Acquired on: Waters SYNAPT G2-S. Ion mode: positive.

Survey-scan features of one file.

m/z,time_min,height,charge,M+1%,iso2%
151.112,7.09,4.8e2,-,-,-
273.145,7.17,2.1e3,-,-,-
263.163,7.17,1.9e3,-,-,-
325.161,7.17,1.8e3,-,-,-
163.148,7.17,1.7e3,-,-,-
339.267,7.17,1.3e3,-,-,-
443.222,7.17,8.5e2,-,-,-
321.256,7.17,7.2e2,-,-,-
371.160,7.17,6.5e2,-,-,-
227.126,7.17,5.7e2,-,-,-
211.132,7.23,1.8e3,-,-,-
357.203,7.23,1.6e3,-,-,-
184.885,7.23,9.8e2,-,-,-
399.213,7.23,5.5e2,-,-,-
249.146,7.31,2.0e3,-,-,-
455.224,7.31,2.0e3,-,-,-
257.152,7.31,1.9e3,-,-,-
297.144,7.31,1.5e3,-,-,-
285.183,7.31,1.2e3,-,-,-
259.166,7.31,9.5e2,-,-,-
349.236,7.31,6.8e2,-,-,-
152.062,7.31,5.3e2,-,-,-
209.154,7.31,4.3e2,-,-,-
195.087,7.31,3.4e2,-,-,-
153.067,7.31,3.2e2,-,-,-
287.160,7.37,1.2e3,-,-,-
225.148,7.37,9.7e2,-,-,-
319.226,7.37,8.5e2,-,-,-
310.200,7.37,5.3e2,-,-,-
375.214,7.37,4.9e2,-,-,-
269.189,7.37,4.9e2,-,-,-
305.211,7.37,3.9e2,-,-,-
337.159,7.45,2.0e3,-,-,-
203.106,7.45,1.7e3,-,-,-
271.188,7.45,1.3e3,-,-,-
289.216,7.45,1.3e3,-,-,-
281.187,7.45,5.7e2,-,-,-
279.192,7.45,5.3e2,-,-,-
207.110,7.45,5.2e2,-,-,-
333.240,7.45,3.9e2,-,-,-
300.216,7.45,3.3e2,-,-,-
226.158,7.45,2.7e2,-,-,-
347.219,7.51,1.5e3,-,-,-
278.174,7.51,6.5e2,-,-,-
174.089,7.51,3.6e2,-,-,-
141.959,7.51,2.9e2,-,-,-
405.223,7.57,1.9e3,-,-,-
251.199,7.57,1.1e3,-,-,-
435.270,7.57,6.4e2,-,-,-
321.240,7.57,4.5e2,-,-,-
303.195,7.64,2.2e3,-,-,-
151.075,7.64,2.1e3,-,-,-
343.187,7.64,1.2e3,-,-,-
351.253,7.64,6.9e2,-,-,-
132.055,7.64,3.5e2,-,-,-
112.967,7.64,3.2e2,-,-,-
182.057,7.64,3.1e2,-,-,-
221.189,7.64,2.9e2,-,-,-
251.128,7.70,2.2e3,-,-,-
277.216,7.70,1.7e3,-,-,-
361.234,7.70,1.2e3,-,-,-
415.320,7.70,7.8e2,-,-,-
191.179,7.70,2.8e2,-,-,-
152.061,7.70,1.9e2,-,-,-
219.174,7.78,2.3e3,-,-,-
350.254,7.78,2.3e3,-,-,-
259.168,7.78,1.6e3,-,-,-
271.205,7.78,1.4e3,-,-,-
243.210,7.78,4.9e2,-,-,-
387.249,7.78,4.1e2,-,-,-
371.162,7.84,1.1e3,-,-,-
355.188,7.84,9.6e2,-,-,-
247.166,7.84,3.6e2,-,-,-
142.983,7.84,2.6e2,-,-,-
170.097,7.92,1.4e3,-,-,-
619.307,7.92,3.5e2,-,-,-
215.890,7.92,3.1e2,-,-,-
305.206,7.92,2.5e2,-,-,-
145.101,7.98,2.2e3,-,-,-
173.132,7.98,1.7e3,-,-,-
215.179,7.98,1.6e3,-,-,-
159.117,7.98,1.5e3,-,-,-
213.164,7.98,1.1e3,-,-,-
401.216,7.98,7.7e2,-,-,-
297.241,7.98,6.4e2,-,-,-
283.204,7.98,4.8e2,-,-,-
329.209,7.98,4.6e2,-,-,-
186.186,7.98,3.9e2,-,-,-
108.068,7.98,2.0e2,-,-,-
195.101,8.03,8.1e2,-,-,-
429.241,8.03,6.2e2,-,-,-
193.124,8.03,5.8e2,-,-,-
311.125,8.03,5.3e2,-,-,-
201.074,8.03,4.6e2,-,-,-
273.095,8.03,4.0e2,-,-,-
337.177,8.03,3.8e2,-,-,-
339.191,8.03,3.7e2,-,-,-
140.996,8.03,3.7e2,-,-,-
331.222,8.03,3.3e2,-,-,-
165.068,8.03,2.5e2,-,-,-
289.124,8.03,2.3e2,-,-,-
307.187,8.11,1.8e3,-,-,-
117.960,8.11,9.8e2,-,-,-
303.232,8.11,7.1e2,-,-,-
185.114,8.11,3.9e2,-,-,-
133.975,8.11,3.5e2,-,-,-
135.970,8.11,2.8e2,-,-,-
191.071,8.11,2.1e2,-,-,-
287.102,8.11,1.7e2,-,-,-
351.214,8.17,1.1e3,-,-,-
297.184,8.17,4.8e2,-,-,-
235.206,8.17,4.6e2,-,-,-
101.964,8.17,3.2e2,-,-,-
361.144,8.17,2.8e2,-,-,-
375.213,8.25,8.5e2,-,-,-
165.991,8.25,5.5e2,-,-,-
136.112,8.25,2.7e2,-,-,-
148.088,8.25,2.2e2,-,-,-
162.103,8.25,2.1e2,-,-,-
226.952,8.25,2.1e2,-,-,-
137.107,8.25,1.7e2,-,-,-
124.964,8.30,1.7e3,1,11,-
249.183,8.30,7.1e2,-,-,-
341.209,8.30,5.6e2,-,-,-
138.980,8.30,3.0e2,-,-,-
152.021,8.30,2.7e2,-,-,-
402.357,8.38,2.2e3,-,-,-
141.983,8.38,2.1e3,1,11,-
286.310,8.38,2.0e3,-,-,-
301.141,8.38,1.1e3,-,-,-
122.096,8.38,4.3e2,-,-,-
167.987,8.38,3.7e2,-,-,-
304.300,8.44,1.2e3,-,-,-
284.330,8.44,9.2e2,-,-,-
100.510,8.44,7.3e2,-,-,-
329.208,8.44,5.6e2,-,-,-
279.231,8.44,4.8e2,-,-,-
261.131,8.44,3.7e2,-,-,-
257.134,8.44,3.6e2,-,-,-
245.100,8.44,3.4e2,-,-,-
195.086,8.44,3.0e2,-,-,-
230.140,8.44,2.8e2,-,-,-
313.162,8.44,2.7e2,-,-,-
385.177,8.50,1.9e3,1,28,-
636.361,8.50,4.7e2,-,-,-
401.150,8.50,4.7e2,-,-,-
235.170,8.50,4.0e2,-,-,-
144.984,8.50,3.6e2,-,-,-
263.198,8.58,5.9e2,-,-,-
126.960,8.64,7.3e2,-,-,-
143.981,8.64,4.6e2,-,-,-
313.235,8.72,1.6e3,-,-,-
140.993,8.72,5.5e2,-,-,-
133.086,8.77,1.0e3,-,-,-
177.112,8.77,1.0e3,-,-,-
473.307,8.77,6.7e2,-,-,-
149.023,8.85,1.3e3,-,-,-
279.192,8.85,1.1e3,-,-,-
181.072,8.85,6.4e2,-,-,-
657.362,8.85,6.3e2,-,-,-
624.356,8.91,1.7e3,-,-,-
277.213,8.91,9.2e2,-,-,-
561.395,8.97,1.7e3,-,-,-
349.234,8.97,5.7e2,-,-,-
712.425,9.05,1.7e3,1,39,-
283.224,9.05,1.6e3,-,-,-
321.239,9.05,8.9e2,-,-,-
132.055,9.05,3.4e2,-,-,-
327.250,9.11,1.7e3,-,-,-
291.229,9.11,1.3e3,-,-,-
550.429,9.19,1.3e3,1,41,-
531.349,9.19,3.4e2,-,-,-
350.265,9.25,2.1e3,-,-,-
309.203,9.25,1.6e3,-,-,-
399.271,9.33,1.3e3,-,-,-
305.244,9.33,1.2e3,-,-,-
395.239,9.33,9.4e2,-,-,-
648.463,9.33,7.8e2,-,-,-
263.237,9.33,5.6e2,-,-,-
663.462,9.33,5.5e2,-,-,-
136.048,9.33,3.8e2,-,-,-
561.394,9.39,1.9e3,-,-,-
357.241,9.39,9.8e2,-,-,-
453.284,9.39,6.5e2,-,-,-
284.815,9.39,5.5e2,-,-,-
398.240,9.39,5.2e2,-,-,-
750.405,9.39,4.4e2,-,-,-
503.330,9.39,3.8e2,-,-,-
150.091,9.39,3.3e2,-,-,-
491.296,9.45,1.8e3,-,-,-
399.212,9.45,1.7e3,-,-,-
622.472,9.45,7.1e2,-,-,-
231.122,9.45,5.7e2,-,-,-
320.860,9.45,5.6e2,-,-,-
430.389,9.45,4.7e2,-,-,-
181.071,9.45,4.5e2,-,-,-
258.821,9.45,4.4e2,-,-,-
242.847,9.45,3.8e2,-,-,-
304.300,9.45,3.8e2,-,-,-
141.066,9.45,3.4e2,-,-,-
